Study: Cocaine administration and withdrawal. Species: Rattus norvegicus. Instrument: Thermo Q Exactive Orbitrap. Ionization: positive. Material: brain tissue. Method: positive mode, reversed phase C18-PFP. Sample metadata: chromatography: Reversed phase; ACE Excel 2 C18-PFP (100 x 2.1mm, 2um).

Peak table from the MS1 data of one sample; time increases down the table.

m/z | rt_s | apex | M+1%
256.0 | 275 | 1.5e5 | -
595.1 | 275 | 1.7e5 | 40
408.3 | 276 | 1.2e6 | 27
208.0 | 278 | 1.6e5 | -
223.0 | 279 | 2.2e5 | 21
532.6 | 279 | 1.5e5 | 44
550.2 | 280 | 1.5e5 | 47
559.1 | 280 | 1.7e5 | 55
567.8 | 281 | 2.2e5 | 50
576.6 | 281 | 1.9e5 | -
95.9 | 282 | 1.7e5 | -
585.4 | 282 | 1.8e5 | 59
594.4 | 282 | 2.8e5 | 32
603.1 | 283 | 2.0e5 | -
611.8 | 283 | 1.8e5 | -
620.6 | 284 | 1.7e5 | 60
256.0 | 284 | 7.3e5 | 17
239.2 | 284 | 2.6e5 | -
629.4 | 284 | 1.6e5 | 56
158.2 | 285 | 9.2e5 | 11
655.9 | 285 | 1.6e5 | 24
396.1 | 286 | 3.0e5 | 24
279.1 | 288 | 3.1e5 | 23
102.2 | 290 | 3.7e5 | -
225.3 | 293 | 7.2e5 | 15
186.2 | 294 | 1.7e5 | -
209.2 | 298 | 6.1e5 | 19
179.2 | 299 | 7.8e5 | -
468.2 | 300 | 5.1e5 | 26
467.5 | 300 | 1.7e5 | -
116.2 | 301 | 1.6e5 | -
165.0 | 302 | 1.7e5 | -
300.1 | 303 | 2.1e5 | 25
330.0 | 304 | 2.7e5 | 24
234.0 | 305 | 2.6e5 | -
217.1 | 305 | 2.0e5 | -
306.2 | 305 | 6.1e6 | 17
311.3 | 305 | 3.8e5 | 25
288.5 | 305 | 2.5e5 | -
289.0 | 305 | 1.1e6 | 15
